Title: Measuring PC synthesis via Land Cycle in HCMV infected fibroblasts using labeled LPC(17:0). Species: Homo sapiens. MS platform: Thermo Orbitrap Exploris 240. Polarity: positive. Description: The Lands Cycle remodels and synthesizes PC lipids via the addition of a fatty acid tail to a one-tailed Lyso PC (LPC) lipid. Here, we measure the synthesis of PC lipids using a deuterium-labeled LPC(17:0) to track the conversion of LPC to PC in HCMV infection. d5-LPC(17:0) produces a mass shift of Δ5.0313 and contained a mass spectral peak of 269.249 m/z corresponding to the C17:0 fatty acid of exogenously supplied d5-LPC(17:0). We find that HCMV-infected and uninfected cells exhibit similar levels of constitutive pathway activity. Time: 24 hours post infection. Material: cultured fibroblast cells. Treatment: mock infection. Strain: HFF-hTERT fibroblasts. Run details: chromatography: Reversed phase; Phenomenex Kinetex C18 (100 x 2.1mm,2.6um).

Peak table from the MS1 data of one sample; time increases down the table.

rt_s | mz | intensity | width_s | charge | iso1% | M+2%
464 | 1125.7978 | 3.8e5 | 3 | - | - | -
464 | 1493.0937 | 3.5e5 | 4 | - | - | -
464 | 1450.0587 | 3.3e5 | 2 | - | - | -
464 | 1537.1336 | 3.3e5 | 9 | - | - | -
464 | 1510.1189 | 3.2e5 | 8 | - | - | -
464 | 868.6057 | 2.9e5 | 12 | - | - | -
464 | 1520.1013 | 2.7e5 | 4 | - | - | -
464 | 827.6618 | 2.7e5 | 5 | - | - | -
464 | 1404.0783 | 1.1e6 | 4 | 1 | 74 | 36
464 | 638.6558 | 9.8e5 | 5 | - | - | -
464 | 561.5241 | 7.9e5 | 5 | - | - | -
464 | 1428.0770 | 7.8e5 | 4 | 1 | 74 | -
464 | 547.3990 | 7.1e5 | 4 | 1 | 57 | -
464 | 886.6318 | 5.0e5 | 10 | 1 | 60 | -
464 | 624.6399 | 4.9e5 | 5 | - | - | -
464 | 740.4973 | 4.7e5 | 3 | - | - | -
464 | 649.5231 | 4.4e5 | 3 | - | - | -
464 | 582.5090 | 3.9e5 | 8 | 1 | 61 | -
464 | 1426.0616 | 3.7e5 | 4 | 1 | 89 | -
464 | 756.5872 | 2.8e5 | 10 | - | - | -
464 | 1462.1192 | 2.5e5 | 3 | - | - | -
464 | 480.3087 | 2.5e5 | 2 | - | - | -
465 | 746.5078 | 6.9e5 | 4 | 1 | 56 | -
465 | 803.6632 | 6.5e5 | 5 | 1 | 55 | -
465 | 547.4718 | 3.4e5 | 9 | - | - | -
465 | 705.5856 | 1.9e5 | 3 | - | - | -
465 | 635.4650 | 1.8e5 | 4 | - | - | -
466 | 648.5195 | 7.0e5 | 4 | - | - | -
466 | 493.4081 | 6.5e5 | 12 | - | - | -
466 | 1235.9072 | 4.7e5 | 4 | 1 | 61 | -
466 | 1172.7443 | 4.4e5 | 4 | - | - | -
466 | 1514.1503 | 4.4e5 | 9 | 1 | 90 | -
466 | 1116.7788 | 3.4e5 | 6 | - | - | -
466 | 718.5362 | 2.5e5 | 9 | - | - | -
466 | 502.3523 | 2.4e5 | 13 | - | - | -
466 | 1495.0970 | 2.4e5 | 5 | - | - | -
466 | 1511.1207 | 2.2e5 | 7 | - | - | -
467 | 1182.7651 | 1.0e6 | 4 | 1 | 66 | -
467 | 818.5891 | 6.8e5 | 5 | 1 | 61 | -
467 | 781.6194 | 6.5e5 | 7 | - | - | -
467 | 836.6715 | 6.5e5 | 9 | - | - | -
467 | 1200.7782 | 6.4e5 | 5 | 1 | 54 | -
467 | 778.6143 | 4.4e5 | 11 | - | - | -
467 | 641.5462 | 4.2e5 | 3 | - | - | -
467 | 756.6346 | 4.0e5 | 4 | - | - | -
467 | 1472.1053 | 3.4e5 | 7 | 1 | 84 | -
467 | 1539.1550 | 3.1e5 | 9 | - | - | -
467 | 597.5084 | 2.6e5 | 4 | - | - | -
467 | 450.3578 | 2.3e5 | 9 | - | - | -
467 | 437.2733 | 2.1e5 | 5 | - | - | -
467 | 805.5796 | 2.0e5 | 5 | - | - | -
467 | 733.5936 | 5.8e5 | 9 | - | - | -
467 | 780.5515 | 5.0e5 | 7 | 1 | 59 | -
467 | 699.2559 | 3.6e5 | 4 | - | - | -
467 | 866.5882 | 3.0e5 | 9 | - | - | -
467 | 871.6897 | 2.8e5 | 5 | - | - | -
467 | 959.7222 | 2.7e5 | 4 | - | - | -
467 | 398.3631 | 2.6e5 | 11 | - | - | -
467 | 750.6177 | 2.5e5 | 5 | - | - | -
467 | 802.5762 | 2.4e5 | 4 | - | - | -
467 | 502.2928 | 2.3e5 | 4 | - | - | -
468 | 413.2662 | 4.4e5 | 10 | - | - | -
469 | 822.5981 | 9.5e5 | 10 | 1 | 64 | -
469 | 742.5364 | 3.8e5 | 4 | 1 | 58 | -
469 | 1454.0930 | 2.4e5 | 9 | 1 | 142 | -
469 | 1431.0940 | 1.6e5 | 7 | - | - | -
469 | 1195.8218 | 6.8e5 | 3 | - | - | -
469 | 1194.8176 | 5.2e5 | 6 | - | - | -
469 | 804.6311 | 4.4e5 | 7 | - | - | -
469 | 636.5924 | 2.8e5 | 5 | - | - | -
469 | 568.3631 | 2.7e5 | 12 | - | - | -
469 | 535.3969 | 1.9e5 | 4 | - | - | -
469 | 1457.1114 | 1.9e5 | 4 | - | - | -
470 | 782.6507 | 6.4e5 | 7 | 1 | 64 | -
471 | 808.6399 | 1.1e6 | 6 | - | - | -
471 | 835.6684 | 1.0e6 | 10 | - | - | -
471 | 822.6578 | 6.0e5 | 6 | - | - | -
471 | 772.5234 | 4.8e5 | 4 | 1 | 52 | -
471 | 820.5234 | 3.9e5 | 3 | - | - | -
471 | 852.5706 | 3.3e5 | 5 | 1 | 47 | -
471 | 829.6799 | 3.1e5 | 3 | - | - | -
471 | 805.6353 | 2.7e5 | 4 | - | - | -
471 | 1506.1181 | 2.6e5 | 4 | - | - | -
472 | 399.1778 | 4.4e5 | 16 | - | - | -
472 | 867.5912 | 2.7e5 | 5 | - | - | -
473 | 569.4770 | 8.6e5 | 4 | - | - | -
473 | 613.5150 | 7.9e5 | 4 | 1 | 38 | -
473 | 818.6037 | 7.7e5 | 9 | 1 | 62 | -
473 | 860.6148 | 7.4e5 | 13 | - | - | -
473 | 823.6664 | 6.6e5 | 9 | - | - | -
473 | 1562.1480 | 6.4e5 | 4 | - | - | -
473 | 607.4333 | 4.5e5 | 4 | - | - | -
473 | 1160.8032 | 4.2e5 | 5 | 1 | 74 | -
473 | 668.5828 | 4.1e5 | 5 | - | - | -
473 | 600.5198 | 4.0e5 | 3 | - | - | -
473 | 1546.1212 | 3.9e5 | 5 | - | - | -
474 | 844.6061 | 9.0e5 | 16 | - | - | -
474 | 889.6503 | 8.4e5 | 11 | - | - | -
474 | 784.6207 | 8.3e5 | 8 | - | - | -
474 | 850.6318 | 8.2e5 | 10 | - | - | -
474 | 1521.1071 | 7.9e5 | 2 | 1 | 97 | -
474 | 755.5693 | 7.0e5 | 4 | - | - | -
474 | 703.5743 | 6.9e5 | 11 | - | - | -
474 | 841.6411 | 6.8e5 | 10 | - | - | -
474 | 608.5249 | 5.7e5 | 6 | - | - | -
474 | 1520.1044 | 5.1e5 | 6 | - | - | -
475 | 848.6938 | 5.8e5 | 6 | - | - | -
475 | 1379.0679 | 5.8e5 | 4 | - | - | -
475 | 1474.1226 | 4.5e5 | 4 | - | - | -
475 | 773.5813 | 7.3e5 | 4 | - | - | -
475 | 692.6185 | 3.1e5 | 8 | - | - | -
476 | 832.6544 | 1.0e6 | 8 | - | - | -
476 | 766.5744 | 9.4e5 | 9 | - | - | -
476 | 1356.9091 | 8.6e5 | 5 | 1 | 99 | -
476 | 1580.1602 | 7.8e5 | 6 | 1 | 94 | 72
476 | 1563.1480 | 6.8e5 | 5 | 1 | 92 | -
476 | 1144.7699 | 6.3e5 | 4 | - | - | -
476 | 968.7021 | 6.3e5 | 4 | - | - | -
476 | 871.6911 | 5.3e5 | 4 | - | - | -
476 | 667.6706 | 4.9e5 | 6 | - | - | -
476 | 759.6081 | 4.6e5 | 11 | - | - | -
476 | 1599.2819 | 4.2e5 | 3 | - | - | -
476 | 785.6252 | 4.2e5 | 7 | - | - | -
476 | 612.1823 | 3.3e5 | 22 | - | - | -
476 | 1556.1594 | 1.0e6 | 6 | 1 | 139 | -
476 | 847.6894 | 9.9e5 | 7 | - | - | -
476 | 790.0733 | 4.9e5 | 5 | - | - | -
476 | 536.1652 | 3.7e5 | 20 | - | - | -
477 | 1600.2229 | 5.5e5 | 8 | 1 | 121 | -
477 | 1543.1583 | 3.2e5 | 6 | - | - | -
478 | 799.6053 | 1.1e6 | 7 | 2 | 68 | -
478 | 1387.8761 | 5.0e5 | 4 | 1 | 96 | -
478 | 1566.1741 | 4.8e5 | 4 | 1 | 127 | -
478 | 1365.8974 | 4.3e5 | 3 | - | - | -
478 | 419.3156 | 4.1e5 | 16 | - | - | -
478 | 791.5358 | 3.5e5 | 5 | - | - | -
479 | 826.5735 | 1.2e6 | 8 | 1 | 48 | 34
479 | 808.6661 | 1.1e6 | 4 | - | - | -
479 | 831.6960 | 9.7e5 | 4 | 1 | 47 | -
479 | 758.6052 | 9.1e5 | 10 | - | - | -
479 | 558.5091 | 8.7e5 | 4 | 1 | 58 | -
479 | 818.5659 | 8.6e5 | 9 | - | - | -
479 | 1148.8021 | 7.8e5 | 4 | 1 | 65 | -
479 | 845.6100 | 6.9e5 | 13 | - | - | -
479 | 1579.2365 | 6.7e5 | 4 | - | - | -
479 | 793.6324 | 5.8e5 | 9 | - | - | -
479 | 830.6466 | 5.6e5 | 2 | - | - | -
479 | 872.5681 | 5.4e5 | 2 | - | - | -
479 | 767.5778 | 5.0e5 | 7 | - | - | -
479 | 818.5939 | 4.9e5 | 8 | 1 | 65 | -
479 | 563.4643 | 4.9e5 | 3 | - | - | -
479 | 1073.8548 | 4.5e5 | 2 | - | - | -
479 | 1170.7836 | 4.2e5 | 2 | - | - | -
479 | 849.6227 | 4.1e5 | 7 | - | - | -
479 | 235.1693 | 4.0e5 | 19 | - | - | -
479 | 764.5760 | 3.6e5 | 6 | - | - | -
479 | 738.5405 | 3.4e5 | 5 | - | - | -
479 | 568.3634 | 3.0e5 | 14 | - | - | -
479 | 720.5541 | 2.8e5 | 4 | - | - | -
479 | 890.6534 | 2.6e5 | 5 | - | - | -
479 | 848.6146 | 2.4e5 | 12 | - | - | -
480 | 642.6023 | 6.2e5 | 4 | 1 | 59 | -
480 | 523.5194 | 5.4e5 | 3 | - | - | -
480 | 861.6166 | 5.2e5 | 7 | - | - | -
480 | 868.5562 | 4.0e5 | 6 | - | - | -
480 | 896.5768 | 3.4e5 | 6 | - | - | -
480 | 624.6405 | 2.7e5 | 4 | - | - | -
481 | 819.5683 | 3.2e5 | 7 | - | - | -
481 | 895.5760 | 5.1e5 | 9 | - | - | -
481 | 762.5292 | 2.6e5 | 19 | - | - | -
481 | 813.1169 | 2.0e5 | 3 | - | - | -
481 | 921.5910 | 2.0e5 | 7 | - | - | -
481 | 485.2727 | 1.3e5 | 11 | - | - | -
482 | 816.5491 | 3.3e5 | 7 | - | - | -
482 | 867.5915 | 2.0e5 | 4 | - | - | -
482 | 564.4317 | 2.0e5 | 2 | - | - | -
482 | 852.5884 | 1.8e5 | 6 | - | - | -
482 | 894.5711 | 1.6e5 | 7 | - | - | -
482 | 718.5367 | 1.5e5 | 7 | - | - | -
482 | 898.5839 | 1.3e5 | 3 | - | - | -
483 | 806.5677 | 1.1e6 | 4 | 1 | 32 | -
483 | 823.6041 | 5.2e5 | 12 | - | - | -
483 | 742.5742 | 4.9e5 | 8 | - | - | -
483 | 809.6493 | 4.6e5 | 7 | - | - | -
483 | 905.6043 | 3.0e5 | 6 | - | - | -
483 | 592.5662 | 2.4e5 | 3 | - | - | -
483 | 828.6926 | 2.2e5 | 4 | - | - | -
483 | 816.1236 | 2.1e5 | 5 | - | - | -
483 | 834.2396 | 2.0e5 | 14 | - | - | -
483 | 850.6749 | 1.9e5 | 2 | - | - | -
483 | 828.5478 | 1.9e5 | 4 | - | - | -
483 | 873.7039 | 1.7e5 | 6 | - | - | -
483 | 700.2533 | 1.4e5 | 10 | - | - | -
483 | 759.6376 | 1.3e5 | 8 | - | - | -
483 | 341.2684 | 1.1e5 | 4 | - | - | -
483 | 812.5434 | 9.2e5 | 14 | 1 | 42 | -
483 | 535.3966 | 2.6e5 | 12 | - | - | -
483 | 574.5558 | 1.8e5 | 5 | - | - | -
483 | 479.3197 | 1.6e5 | 8 | - | - | -
484 | 796.6664 | 4.7e5 | 4 | - | - | -
484 | 532.4398 | 1.5e5 | 3 | - | - | -
484 | 419.2426 | 1.2e5 | 9 | - | - | -
484 | 577.5192 | 9.5e4 | 6 | - | - | -
484 | 744.1708 | 9.2e4 | 5 | - | - | -
485 | 634.5407 | 7.9e5 | 6 | 1 | 45 | -
485 | 823.6393 | 6.7e5 | 24 | - | - | -
485 | 718.6346 | 6.1e5 | 6 | 1 | 39 | -
485 | 904.6002 | 4.4e5 | 10 | - | - | -
485 | 834.5245 | 2.3e5 | 19 | 1 | 69 | -
485 | 599.5035 | 2.1e5 | 3 | - | - | -
485 | 817.5789 | 1.9e5 | 7 | - | - | -
485 | 876.6470 | 1.8e5 | 7 | - | - | -
485 | 743.5777 | 1.8e5 | 8 | - | - | -
485 | 616.5396 | 1.7e5 | 11 | - | - | -
485 | 469.2195 | 1.1e5 | 5 | - | - | -
485 | 537.1661 | 8.8e4 | 4 | - | - | -
486 | 549.4876 | 1.2e6 | 6 | 1 | 39 | -
486 | 568.5661 | 7.6e5 | 4 | 1 | 38 | -
486 | 798.5386 | 5.4e5 | 5 | - | - | -
486 | 639.4961 | 4.2e5 | 6 | 1 | 39 | -
486 | 766.6563 | 4.0e5 | 4 | 1 | 63 | -
486 | 712.6252 | 2.8e5 | 5 | 1 | 39 | -
486 | 726.5404 | 2.8e5 | 6 | 1 | 56 | -
486 | 626.5713 | 2.2e5 | 6 | 1 | 50 | -
486 | 400.1814 | 1.9e5 | 12 | - | - | -
486 | 483.2717 | 1.8e5 | 15 | - | - | -
486 | 605.4541 | 1.5e5 | 4 | - | - | -
486 | 567.4981 | 1.4e5 | 5 | - | - | -
486 | 490.2281 | 1.4e5 | 6 | - | - | -
486 | 892.6041 | 1.3e5 | 7 | - | - | -
486 | 427.1726 | 1.3e5 | 8 | - | - | -
486 | 704.6180 | 1.1e5 | 4 | - | - | -
486 | 835.2406 | 9.0e4 | 5 | - | - | -
486 | 704.5581 | 6.9e5 | 6 | 1 | 55 | -
486 | 654.6035 | 4.1e5 | 6 | 1 | 48 | -
486 | 998.7494 | 1.1e5 | 4 | 1 | 58 | -
486 | 839.5628 | 1.0e5 | 5 | - | - | -
486 | 907.2593 | 9.6e4 | 6 | - | - | -
486 | 531.4608 | 9.2e4 | 3 | - | - | -
487 | 464.3733 | 1.2e5 | 4 | - | - | -
487 | 355.0698 | 8.5e4 | 6 | - | - | -
488 | 413.2662 | 4.9e5 | 15 | 1 | 25 | -
488 | 313.2738 | 3.5e5 | 7 | - | - | -
488 | 684.6138 | 3.2e5 | 4 | 1 | 31 | -
488 | 502.3525 | 3.0e5 | 32 | - | - | -
488 | 1237.9244 | 2.9e5 | 4 | 1 | 59 | -
488 | 670.6247 | 2.9e5 | 6 | - | - | -
488 | 859.6666 | 2.9e5 | 9 | 1 | 44 | -
488 | 706.5716 | 2.7e5 | 4 | 1 | 45 | -
488 | 600.5714 | 2.2e5 | 6 | - | - | -
488 | 646.6129 | 2.1e5 | 3 | - | - | -
488 | 618.5821 | 2.1e5 | 4 | - | - | -
488 | 975.7520 | 1.7e5 | 3 | - | - | -
488 | 521.3666 | 1.6e5 | 6 | - | - | -
488 | 886.6302 | 1.5e5 | 12 | - | - | -
488 | 464.2643 | 1.4e5 | 10 | - | - | -
488 | 610.4105 | 1.1e5 | 5 | - | - | -
488 | 560.4795 | 1.0e5 | 6 | - | - | -
488 | 867.6567 | 9.4e4 | 6 | - | - | -
488 | 467.2620 | 8.8e4 | 4 | - | - | -
489 | 1153.8292 | 7.0e5 | 4 | 1 | 69 | 28
489 | 1202.7931 | 5.2e5 | 4 | 1 | 66 | 27
489 | 960.7338 | 4.7e5 | 4 | 1 | 61 | -
489 | 600.5201 | 4.3e5 | 10 | - | - | -
489 | 982.7156 | 3.7e5 | 4 | 1 | 53 | -
489 | 1174.7589 | 2.0e5 | 3 | 1 | 69 | -
489 | 1118.7937 | 1.9e5 | 3 | - | - | -
489 | 644.5741 | 1.6e5 | 13 | - | - | -
489 | 1183.7849 | 1.6e5 | 2 | - | - | -
489 | 1220.7563 | 1.3e5 | 4 | - | - | -
489 | 442.2955 | 1.2e5 | 6 | - | - | -
489 | 626.2344 | 1.1e5 | 9 | - | - | -
489 | 1226.7710 | 2.8e5 | 4 | 1 | 68 | -
489 | 619.4904 | 2.2e5 | 13 | - | - | -
489 | 528.4104 | 1.2e5 | 11 | - | - | -
489 | 783.6051 | 9.3e4 | 7 | - | - | -
489 | 850.5551 | 8.3e4 | 4 | - | - | -
490 | 802.5742 | 6.9e5 | 9 | 1 | 52 | -
490 | 887.6338 | 1.1e5 | 3 | - | - | -
491 | 658.5411 | 2.0e5 | 4 | - | - | -
491 | 1184.7946 | 9.4e5 | 6 | 1 | 72 | 38
491 | 774.5391 | 5.2e5 | 5 | 1 | 42 | -
491 | 847.6668 | 1.8e5 | 6 | - | - | -
491 | 824.5528 | 1.6e5 | 6 | - | - | -
491 | 775.6672 | 1.5e5 | 7 | - | - | -
491 | 831.6954 | 1.3e5 | 6 | - | - | -
491 | 623.6081 | 1.1e5 | 3 | - | - | -
491 | 503.3554 | 9.7e4 | 7 | - | - | -
492 | 581.5610 | 5.9e5 | 4 | 1 | 38 | -
492 | 682.6825 | 5.7e5 | 3 | 1 | 36 | -
492 | 762.5590 | 4.7e5 | 2 | 1 | 33 | -
492 | 339.2893 | 3.5e5 | 6 | - | - | -
492 | 786.6352 | 3.3e5 | 4 | - | - | -
492 | 311.2579 | 2.8e5 | 5 | - | - | -
492 | 694.4962 | 2.8e5 | 2 | - | - | -
492 | 914.6621 | 2.6e5 | 14 | 1 | 92 | -
492 | 986.7500 | 2.5e5 | 3 | 1 | 44 | -
492 | 398.3630 | 2.1e5 | 13 | - | - | -
492 | 1179.8426 | 1.9e5 | 4 | - | - | -
492 | 761.7125 | 1.6e5 | 3 | - | - | -
492 | 1008.7321 | 1.5e5 | 3 | - | - | -
492 | 726.6620 | 1.4e5 | 12 | - | - | -
492 | 420.3191 | 9.1e4 | 4 | - | - | -
493 | 660.5925 | 5.5e5 | 5 | 1 | 55 | -
493 | 607.3911 | 4.5e5 | 4 | - | - | -
493 | 701.4098 | 4.1e5 | 4 | 1 | 56 | -
493 | 577.4803 | 1.5e5 | 7 | - | - | -
493 | 572.4367 | 1.1e5 | 11 | - | - | -
493 | 537.5350 | 9.9e4 | 8 | - | - | -
493 | 877.6396 | 3.6e5 | 6 | - | - | -
493 | 484.3846 | 1.5e5 | 9 | - | - | -
494 | 766.6563 | 4.3e5 | 4 | 1 | 36 | -
494 | 593.5974 | 3.6e5 | 5 | 1 | 39 | -
494 | 537.4874 | 2.3e5 | 5 | - | - | -
494 | 871.6225 | 1.9e5 | 9 | - | - | -
494 | 805.6065 | 1.4e5 | 4 | - | - | -
494 | 718.5357 | 8.7e4 | 6 | - | - | -
494 | 666.6869 | 1.2e6 | 4 | 1 | 48 | -
494 | 852.6467 | 9.2e5 | 15 | 1 | 69 | -
494 | 891.6678 | 6.6e5 | 11 | 1 | 36 | -
494 | 885.7861 | 3.6e5 | 4 | 1 | 79 | -
494 | 652.6712 | 3.6e5 | 5 | - | - | -
494 | 771.6364 | 2.7e5 | 6 | - | - | -
494 | 848.6539 | 2.1e5 | 11 | - | - | -
494 | 653.5913 | 1.6e5 | 6 | - | - | -
494 | 593.5142 | 1.6e5 | 6 | - | - | -
494 | 823.1308 | 1.5e5 | 7 | - | - | -
495 | 862.6289 | 5.7e5 | 14 | - | - | -
495 | 1242.5048 | 5.6e5 | 5 | - | - | -
495 | 426.8210 | 4.0e5 | 6 | - | - | -
495 | 879.6720 | 3.4e5 | 7 | - | - | -
495 | 822.6605 | 3.0e5 | 4 | 2 | 149 | -
495 | 819.6491 | 2.1e5 | 4 | - | - | -
495 | 818.7015 | 1.7e5 | 6 | - | - | -
495 | 681.6212 | 1.6e5 | 7 | - | - | -
495 | 664.6225 | 1.5e5 | 3 | - | - | -
496 | 1626.3636 | 5.4e5 | 4 | 1 | 79 | 42
496 | 825.1755 | 4.5e5 | 6 | - | - | -
496 | 1243.0072 | 4.1e5 | 4 | - | - | -
496 | 1231.5151 | 2.6e5 | 6 | 2 | 88 | -
496 | 791.6812 | 2.3e5 | 6 | - | - | -
496 | 853.6956 | 2.3e5 | 7 | - | - | -
496 | 652.5880 | 2.3e5 | 10 | - | - | -
496 | 764.6392 | 1.9e5 | 6 | - | - | -
496 | 868.6041 | 1.7e5 | 17 | - | - | -
496 | 881.7277 | 1.7e5 | 4 | - | - | -
496 | 1229.5000 | 1.7e5 | 4 | - | - | -
496 | 203.0811 | 6.3e5 | 9 | - | - | -
496 | 426.3193 | 3.9e5 | 6 | - | - | -
496 | 869.6635 | 3.2e5 | 8 | 2 | 125 | -
496 | 1241.0062 | 2.4e5 | 4 | 1 | 121 | -
496 | 865.1475 | 1.7e5 | 7 | - | - | -
496 | 704.5224 | 1.2e5 | 7 | - | - | -
497 | 1645.3423 | 4.9e5 | 4 | 1 | 76 | -
497 | 1428.1735 | 4.5e5 | 4 | 1 | 78 | -
497 | 624.2359 | 4.4e5 | 8 | - | - | -
497 | 867.1527 | 3.6e5 | 6 | - | - | -
497 | 804.5878 | 3.4e5 | 6 | 1 | 68 | -
497 | 1648.3469 | 2.9e5 | 4 | 1 | 50 | -
497 | 1235.4671 | 2.0e5 | 4 | - | - | -
497 | 748.5871 | 1.5e5 | 8 | - | - | -
497 | 792.6711 | 1.1e6 | 4 | 1 | 50 | -
497 | 817.6956 | 1.1e6 | 7 | - | - | -
497 | 851.6392 | 9.3e5 | 7 | - | - | -
497 | 890.6642 | 9.0e5 | 12 | - | - | -
497 | 833.1608 | 5.2e5 | 5 | - | - | -
497 | 680.6187 | 4.2e5 | 9 | - | - | -
497 | 630.6186 | 3.3e5 | 4 | - | - | -
497 | 848.6402 | 2.9e5 | 3 | - | - | -
497 | 965.6255 | 2.8e5 | 9 | - | - | -
497 | 370.3035 | 2.7e5 | 12 | - | - | -
497 | 626.2337 | 2.6e5 | 4 | - | - | -
497 | 792.6388 | 2.6e5 | 6 | - | - | -
497 | 520.4358 | 2.5e5 | 9 | - | - | -
497 | 858.6641 | 2.2e5 | 4 | - | - | -
497 | 826.5730 | 1.8e5 | 4 | - | - | -
497 | 850.6285 | 1.8e5 | 6 | - | - | -
497 | 854.6919 | 1.6e5 | 6 | - | - | -
497 | 876.6708 | 1.5e5 | 4 | - | - | -
497 | 645.6009 | 1.5e5 | 7 | - | - | -
497 | 704.5782 | 1.3e5 | 5 | - | - | -
497 | 736.5772 | 8.9e4 | 8 | - | - | -
498 | 824.6151 | 7.2e5 | 6 | 1 | 67 | -
498 | 768.5891 | 6.2e5 | 11 | 1 | 56 | -
498 | 897.6362 | 4.9e5 | 9 | 1 | 68 | 47
498 | 203.0855 | 4.4e5 | 6 | - | - | -
498 | 520.3632 | 3.7e5 | 35 | - | - | -
498 | 900.6474 | 3.3e5 | 6 | 2 | 75 | -
498 | 893.6250 | 3.2e5 | 11 | - | - | -
498 | 971.6404 | 3.1e5 | 9 | 1 | 66 | -
498 | 1138.8203 | 2.2e5 | 4 | - | - | -
498 | 792.5662 | 1.6e5 | 14 | - | - | -
498 | 542.4263 | 1.4e5 | 16 | - | - | -
498 | 707.5425 | 1.1e5 | 10 | - | - | -
499 | 920.6435 | 3.9e5 | 9 | 1 | 66 | -
499 | 872.6368 | 3.4e5 | 17 | 1 | 74 | -
499 | 878.6643 | 2.8e5 | 9 | - | - | -
499 | 568.3629 | 2.5e5 | 13 | - | - | -
499 | 783.5717 | 2.1e5 | 3 | - | - | -
499 | 778.5730 | 5.7e5 | 7 | 1 | 56 | -
